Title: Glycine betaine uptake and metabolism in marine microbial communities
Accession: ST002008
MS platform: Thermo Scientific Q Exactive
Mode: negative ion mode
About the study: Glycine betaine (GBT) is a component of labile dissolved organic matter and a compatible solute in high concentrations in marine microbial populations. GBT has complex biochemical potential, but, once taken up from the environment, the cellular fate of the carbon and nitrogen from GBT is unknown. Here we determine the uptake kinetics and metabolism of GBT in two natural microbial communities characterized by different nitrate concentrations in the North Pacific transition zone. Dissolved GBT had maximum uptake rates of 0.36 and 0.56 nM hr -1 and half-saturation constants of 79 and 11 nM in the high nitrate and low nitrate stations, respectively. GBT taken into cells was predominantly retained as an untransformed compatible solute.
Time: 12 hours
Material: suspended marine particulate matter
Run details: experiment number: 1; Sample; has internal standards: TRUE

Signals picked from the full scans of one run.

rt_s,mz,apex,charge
439,146.0349,9.9e4,-
439,133.0395,9.9e4,-
439,210.0780,9.8e4,-
439,160.0506,8.4e4,-
439,140.9645,5.0e4,-
440,61.0271,1.3e5,-
440,167.0567,7.9e4,-
440,150.0297,4.9e4,-
440,117.0445,4.1e4,-
441,92.0241,3.4e5,-
441,66.0085,3.3e5,-
441,164.0455,7.2e4,-
441,152.0454,6.7e4,-
441,84.0191,6.4e4,-
441,125.9895,6.0e4,-
441,187.0969,5.5e4,-
441,166.9566,5.1e4,-
441,60.9828,5.1e5,-
441,134.0349,3.6e5,-
441,111.0188,1.3e5,-
441,161.0454,9.0e4,-
442,63.9994,6.3e4,-
443,164.0344,2.6e5,-
443,96.9762,4.5e4,-
445,180.9573,9.2e4,-
445,258.7328,8.9e4,-
445,260.7301,8.8e4,-
445,120.0443,8.2e4,-
446,165.8935,1.1e5,-
446,256.0858,8.2e4,-
446,96.9686,5.5e4,-
447,163.8956,1.3e5,-
447,84.9894,1.0e5,-
448,107.0369,6.8e4,-
449,134.0349,2.8e5,-
449,138.0661,2.0e5,-
449,84.0272,8.3e4,-
450,60.8695,2.8e5,-
450,356.8753,1.3e5,-
450,160.0608,7.1e4,-
450,226.8991,7.0e4,-
450,117.0181,5.6e4,-
451,60.9830,5.5e5,-
452,284.7328,9.2e4,-
452,103.0388,6.7e4,-
453,305.6793,8.3e5,-
453,299.6850,4.1e5,-
453,233.9132,2.5e5,-
453,308.8110,1.1e5,-
453,118.9102,6.8e4,-
453,169.0974,6.3e4,-
453,228.8970,5.9e4,-
454,222.7643,3.6e5,-
454,224.7623,2.7e5,-
454,237.9091,2.0e5,-
454,143.9195,8.0e4,-
455,80.9095,4.4e5,-
455,78.9118,3.6e5,-
455,61.0165,6.3e5,-
455,61.0020,2.9e5,-
455,158.8441,2.8e5,-
455,220.7664,1.7e5,-
455,129.0375,1.3e5,-
455,130.0862,1.2e5,-
455,175.8707,8.8e4,-
455,292.0046,8.5e4,-
456,60.9831,8.6e5,-
456,262.7384,7.7e5,1
456,160.8420,6.3e5,-
456,235.9112,4.4e5,-
456,177.8687,1.6e5,-
456,61.0366,1.1e5,-
457,60.9474,3.2e5,-
457,167.8506,3.1e5,-
457,60.9776,1.5e5,-
458,260.7406,2.7e5,-
458,390.8213,2.6e5,-
458,394.8172,1.8e5,-
458,80.9021,1.1e5,-
459,266.7341,3.5e5,-
459,392.8193,3.4e5,-
459,181.8414,2.5e5,-
459,254.8817,1.5e5,-
459,101.0232,1.3e5,-
459,176.8488,1.3e5,-
459,96.9588,1.2e5,-
460,162.8400,3.1e5,-
460,364.6481,1.6e5,-
460,265.7373,1.0e5,-
461,223.8933,1.7e5,-
461,100.0392,1.3e5,-
462,139.0155,3.1e5,-
462,303.8866,1.5e5,-
462,219.8973,1.5e5,-
462,94.9126,1.2e5,-
462,100.0028,1.2e5,-
462,65.9972,1.1e5,-
463,221.8953,4.1e5,-
463,85.0282,2.3e5,-
463,367.6475,1.7e5,-
463,220.8936,1.6e5,-
463,310.6744,1.6e5,-
463,356.8754,1.6e5,-
463,286.7308,1.3e5,-
464,179.8434,2.6e5,-
464,301.8884,1.8e5,-
464,205.1592,1.7e5,-
464,368.6472,1.6e5,-
464,370.6473,1.4e5,-
464,111.0551,1.4e5,-
465,184.8221,9.1e5,-
465,283.1299,5.5e5,-
465,218.8956,2.6e5,-
465,252.8839,1.8e5,-
465,366.6475,1.7e5,-
465,362.6501,1.2e5,-
465,298.6858,1.0e5,-
465,180.8262,9.1e5,-
465,308.6761,6.0e5,-
465,60.9784,2.2e5,-
465,216.8977,1.7e5,-
465,365.6495,1.1e5,-
467,60.8695,5.9e5,-
467,300.6845,4.3e5,-
467,73.0282,3.0e5,-
467,138.0185,1.6e5,-
468,169.8487,3.3e5,-
468,307.6777,2.5e5,-
468,340.8471,2.0e5,-
468,358.8734,1.8e5,-
468,338.8496,1.5e5,-
468,101.0232,9.3e4,-
469,115.0752,3.8e5,-
470,61.1145,7.0e5,-
470,60.8694,6.7e5,-
470,227.8198,2.0e5,-
470,215.0737,1.8e5,-
470,157.0114,1.3e5,-
471,60.9474,4.4e5,-
471,61.0357,3.3e5,-
471,151.0616,1.7e5,-
471,87.0075,1.4e5,-
471,342.8448,1.2e5,-
472,60.9784,2.1e5,-
472,137.9395,1.6e5,-
472,80.0105,1.5e5,-
474,61.0059,1.7e5,-
474,178.0713,1.6e5,-
475,87.0187,1.7e5,-
475,117.0181,1.3e5,-
475,100.0392,1.1e5,-
476,76.9687,3.7e5,-
476,121.0283,2.9e5,-
476,88.0027,1.6e5,-
476,74.0234,1.5e5,-
477,184.0852,5.4e5,-
477,122.0843,4.0e5,-
477,339.9041,3.7e5,-
477,131.0832,2.2e5,-
478,84.0078,1.9e5,-
478,116.0704,1.3e5,-
478,303.8864,1.1e5,-
479,267.0735,1.2e5,-
480,145.0509,5.4e5,-
480,92.0241,5.0e5,-
480,82.0286,4.1e5,-
480,68.0129,4.0e5,-
480,86.0235,3.6e5,-
480,111.0552,3.4e5,-
480,159.0666,2.7e5,-
480,110.0347,2.5e5,-
480,301.8885,1.2e5,-
481,107.0239,2.2e5,-
481,61.0044,2.1e5,-
481,96.0555,1.3e5,-
481,134.0714,1.2e5,-
483,100.9844,2.7e5,-
483,175.0616,2.2e5,-
484,337.9060,6.2e5,-
484,61.0358,3.4e5,-
484,60.9576,2.1e5,-
484,96.9762,1.6e5,-
484,72.0078,1.4e5,-
484,92.0493,1.4e5,-
484,120.0443,1.0e5,-
484,239.1398,8.8e4,-
485,61.9959,8.7e5,-
485,60.9799,2.8e5,-
485,90.9701,2.8e5,-
485,165.0184,2.7e5,-
485,137.9395,1.2e5,-
485,193.0500,1.0e5,-
486,260.7304,3.0e5,-
486,258.7329,2.4e5,-
486,262.7284,1.5e5,-
487,74.9925,3.0e5,-
487,257.7337,1.8e5,-
488,93.0333,3.4e5,-
488,216.7800,3.8e5,-
488,213.7836,3.4e5,-
